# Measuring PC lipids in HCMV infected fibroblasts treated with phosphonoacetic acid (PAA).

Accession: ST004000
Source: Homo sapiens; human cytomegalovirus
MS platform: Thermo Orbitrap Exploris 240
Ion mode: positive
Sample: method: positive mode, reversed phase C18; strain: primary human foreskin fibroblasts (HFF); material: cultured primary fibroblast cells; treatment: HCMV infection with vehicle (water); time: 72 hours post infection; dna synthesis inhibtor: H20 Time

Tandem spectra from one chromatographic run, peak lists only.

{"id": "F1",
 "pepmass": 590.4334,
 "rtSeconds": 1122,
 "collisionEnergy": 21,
 "msms": {"590.4290": 42, "394.3158": 17, "318.3143": 17, "102.1277": 100, "64.9775": 21}}

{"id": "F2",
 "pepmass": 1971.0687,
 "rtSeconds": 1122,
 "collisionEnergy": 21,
 "msms": {"1779.3833": 100, "1440.1577": 83, "1359.6713": 86, "1014.4436": 79, "972.4525": 95, "892.6014": 84, "709.9626": 92, "639.7049": 85, "624.8713": 92, "374.3609": 77, "345.6065": 83, "279.1656": 89, "252.2383": 84, "236.0217": 83, "183.7468": 94}}

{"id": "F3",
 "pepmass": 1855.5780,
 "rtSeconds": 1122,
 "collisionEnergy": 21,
 "msms": {"1106.3187": 85, "845.4033": 88, "609.4728": 86, "320.4863": 83, "186.5574": 74, "169.0997": 100, "163.4639": 80, "154.6098": 86}}

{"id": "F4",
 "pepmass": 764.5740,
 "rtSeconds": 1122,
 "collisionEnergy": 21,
 "msms": {"764.5739": 38, "102.1276": 100}}

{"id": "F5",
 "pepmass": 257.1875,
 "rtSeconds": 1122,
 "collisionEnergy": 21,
 "msms": {"257.1876": 100, "196.0051": 2, "195.0127": 3, "121.9501": 1, "83.0720": 1, "76.8789": 1}}

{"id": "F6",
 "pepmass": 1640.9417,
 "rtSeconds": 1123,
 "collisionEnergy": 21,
 "msms": {"1546.9137": 97, "1349.7020": 94, "1261.9645": 100, "1187.5454": 92, "1174.9817": 96, "916.3005": 85, "765.1717": 96, "292.0685": 94, "236.2242": 97}}

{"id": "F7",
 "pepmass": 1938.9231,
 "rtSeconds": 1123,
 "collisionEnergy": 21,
 "msms": {"590.3873": 83, "560.4583": 71, "484.0399": 66, "395.8436": 100}}

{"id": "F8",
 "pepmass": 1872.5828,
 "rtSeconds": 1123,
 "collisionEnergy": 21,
 "msms": {"944.4927": 88, "886.9025": 87, "634.5991": 100, "403.2188": 93, "206.7058": 95}}

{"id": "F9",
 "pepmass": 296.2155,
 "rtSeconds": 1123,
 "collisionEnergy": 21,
 "msms": {"296.2155": 100, "207.1856": 45, "125.1073": 23}}

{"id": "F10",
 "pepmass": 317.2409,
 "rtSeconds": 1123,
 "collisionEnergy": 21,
 "msms": {"255.0873": 9, "163.0490": 9, "121.8320": 9, "115.0956": 10, "102.1276": 100}}

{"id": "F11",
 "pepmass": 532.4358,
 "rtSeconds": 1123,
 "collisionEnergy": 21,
 "msms": {"516.0614": 31, "481.3189": 36, "323.3717": 35, "142.1225": 100, "74.8978": 30, "57.0269": 37}}

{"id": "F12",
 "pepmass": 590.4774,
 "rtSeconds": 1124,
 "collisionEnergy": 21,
 "msms": {"562.5730": 19, "421.4561": 16, "348.2733": 16, "341.7314": 13, "290.0623": 14, "287.3093": 14, "261.9444": 14, "204.1747": 13, "185.9410": 14, "179.8645": 16, "174.9753": 13, "102.1278": 100, "79.0901": 13}}

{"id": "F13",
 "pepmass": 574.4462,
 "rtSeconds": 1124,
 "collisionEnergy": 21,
 "msms": {"362.0166": 86, "148.8461": 95, "122.9862": 92, "114.4092": 80, "65.5055": 100, "64.3014": 86}}

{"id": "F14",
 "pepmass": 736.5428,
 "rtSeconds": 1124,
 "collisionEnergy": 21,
 "msms": {"736.5421": 100, "663.4517": 12, "607.3911": 13, "551.3285": 9, "495.2676": 4, "203.1416": 4, "172.1690": 3}}

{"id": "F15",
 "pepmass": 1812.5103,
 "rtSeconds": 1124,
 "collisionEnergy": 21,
 "msms": {"992.3546": 100, "465.9667": 81, "367.7753": 86, "264.8372": 76, "233.1272": 62, "233.0247": 64, "206.3883": 80, "178.3214": 66, "166.0208": 84}}

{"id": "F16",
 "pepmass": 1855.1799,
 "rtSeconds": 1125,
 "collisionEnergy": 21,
 "msms": {"1261.7274": 83, "678.1619": 82, "581.1268": 77, "346.1839": 85, "310.1152": 100, "203.5002": 74, "198.0244": 76, "172.9341": 75}}

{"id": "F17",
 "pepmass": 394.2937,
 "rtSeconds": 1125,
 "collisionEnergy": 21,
 "msms": {"394.2966": 100, "209.1177": 100, "206.9057": 47, "151.0280": 75, "149.0234": 55, "135.1037": 47, "69.0860": 41, "61.8961": 50}}

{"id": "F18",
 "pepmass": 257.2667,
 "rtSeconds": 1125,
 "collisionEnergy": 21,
 "msms": {"257.2669": 100, "196.0049": 3, "195.0122": 2, "88.0756": 1, "76.9411": 1}}

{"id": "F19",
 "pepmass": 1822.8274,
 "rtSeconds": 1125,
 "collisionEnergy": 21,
 "msms": {"1397.3951": 91, "996.5704": 96, "607.7861": 100, "527.7074": 89, "482.7052": 83, "451.2380": 74, "444.8105": 81, "426.2372": 83, "375.0897": 78, "323.9539": 98, "245.2063": 78, "239.4771": 76, "200.3339": 98}}

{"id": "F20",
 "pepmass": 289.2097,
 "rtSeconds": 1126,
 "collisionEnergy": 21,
 "msms": {"141.4446": 10, "107.6293": 10, "107.2361": 11, "96.8903": 10, "88.1121": 100, "85.3113": 10, "77.7188": 10, "74.8423": 10, "66.2820": 11, "60.2487": 12}}

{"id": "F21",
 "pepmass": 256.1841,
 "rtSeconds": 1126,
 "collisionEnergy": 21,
 "msms": {"256.1841": 100, "194.0093": 4, "88.0758": 1}}

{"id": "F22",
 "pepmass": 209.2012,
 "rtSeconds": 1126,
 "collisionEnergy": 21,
 "msms": {"209.2010": 100, "167.0339": 1, "149.0233": 4}}

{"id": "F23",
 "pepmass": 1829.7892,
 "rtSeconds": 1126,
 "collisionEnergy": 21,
 "msms": {"1618.6224": 100, "901.0406": 86, "491.0801": 99, "339.3541": 77, "332.7066": 92, "246.4379": 81, "237.3357": 75, "224.7705": 76, "173.1534": 87, "170.8263": 75}}

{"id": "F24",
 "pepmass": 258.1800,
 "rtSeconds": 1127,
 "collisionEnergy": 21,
 "msms": {"258.1786": 100, "231.1375": 3, "196.0052": 8, "159.0262": 3, "151.9034": 3}}

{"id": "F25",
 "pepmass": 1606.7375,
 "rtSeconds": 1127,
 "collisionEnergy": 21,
 "msms": {"1213.0771": 94, "788.8719": 100, "572.6387": 87, "437.6668": 93, "382.5760": 98, "283.7585": 100, "265.7155": 87, "241.3186": 91}}

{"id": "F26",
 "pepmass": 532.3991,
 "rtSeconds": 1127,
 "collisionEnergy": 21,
 "msms": {"519.3684": 26, "403.9371": 21, "267.8747": 21, "211.0206": 18, "208.7570": 18, "142.1226": 100, "56.9928": 23}}

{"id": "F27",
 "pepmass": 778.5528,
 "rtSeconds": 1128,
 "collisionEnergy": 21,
 "msms": {"778.5534": 100, "675.3225": 21, "487.1805": 21, "116.1435": 98, "116.1070": 90}}

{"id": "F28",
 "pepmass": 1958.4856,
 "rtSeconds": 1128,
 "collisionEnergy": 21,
 "msms": {"1219.8920": 94, "1004.1783": 87, "765.4742": 80, "735.3428": 87, "607.5223": 93, "561.4822": 100, "541.9571": 87, "420.9146": 98, "384.6635": 84, "302.1459": 84, "234.5416": 82, "231.7532": 79, "222.4215": 84, "203.8455": 83}}

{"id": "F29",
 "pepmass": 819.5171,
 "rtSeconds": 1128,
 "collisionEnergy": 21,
 "msms": {"512.7563": 98, "485.9212": 95, "314.1411": 96, "264.1309": 100, "156.1747": 99, "96.0160": 92}}

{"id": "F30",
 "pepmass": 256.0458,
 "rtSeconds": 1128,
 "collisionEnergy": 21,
 "msms": {"256.0461": 100, "194.0093": 59, "125.1073": 12}}

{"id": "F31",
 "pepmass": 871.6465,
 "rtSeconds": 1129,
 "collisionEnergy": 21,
 "msms": {"763.4609": 10, "321.9980": 9, "209.2012": 100, "126.8921": 11, "118.8562": 9, "92.9912": 9, "92.9116": 10}}

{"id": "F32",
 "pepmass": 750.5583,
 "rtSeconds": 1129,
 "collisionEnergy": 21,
 "msms": {"750.5582": 59, "88.1120": 100}}

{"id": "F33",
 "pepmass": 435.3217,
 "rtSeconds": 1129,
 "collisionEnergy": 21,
 "msms": {"435.3246": 100, "427.9581": 24, "407.7497": 26, "387.3412": 24, "374.7017": 22, "274.8831": 24, "191.7830": 23, "151.9178": 23, "149.0236": 23, "111.1101": 24, "102.1280": 23, "68.9368": 27}}

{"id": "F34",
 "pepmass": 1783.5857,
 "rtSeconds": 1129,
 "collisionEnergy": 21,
 "msms": {"1510.7065": 90, "1112.0319": 92, "535.3701": 80, "509.3412": 80, "485.3914": 78, "420.6232": 92, "337.3966": 100, "308.1701": 78, "281.4569": 88, "231.5375": 82}}

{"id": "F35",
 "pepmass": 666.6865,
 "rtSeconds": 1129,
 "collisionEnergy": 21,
 "msms": {"666.6893": 28, "610.4029": 8, "565.5645": 14, "541.7657": 5, "468.5169": 6, "225.2683": 5, "102.1277": 100}}

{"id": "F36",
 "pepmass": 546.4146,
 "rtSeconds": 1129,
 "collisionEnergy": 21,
 "msms": {"543.1196": 69, "419.4626": 60, "338.8062": 57, "290.9240": 60, "274.2007": 60, "233.1273": 64, "156.1386": 100, "126.8486": 56, "107.8932": 56}}

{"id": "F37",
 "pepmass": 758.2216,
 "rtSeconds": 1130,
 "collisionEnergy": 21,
 "msms": {"728.3344": 26, "659.7156": 29, "430.0898": 46, "429.0884": 33, "416.0370": 65, "415.0379": 48, "360.0284": 39, "359.0296": 53, "355.0706": 48, "342.0208": 35, "300.0625": 45, "299.0626": 100, "281.0519": 51, "221.0844": 39, "149.0449": 46, "106.9692": 30, "94.9768": 25}}

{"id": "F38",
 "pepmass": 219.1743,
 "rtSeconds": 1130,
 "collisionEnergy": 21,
 "msms": {"219.1742": 100, "151.1688": 2, "119.8701": 2}}

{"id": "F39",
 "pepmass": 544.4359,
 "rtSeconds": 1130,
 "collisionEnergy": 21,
 "msms": {"452.8711": 40, "340.2490": 46, "230.7924": 63, "227.0831": 100, "195.9669": 42, "69.0606": 41}}

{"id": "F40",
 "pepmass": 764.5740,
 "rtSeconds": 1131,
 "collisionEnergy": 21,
 "msms": {"764.5740": 36, "102.1277": 100}}
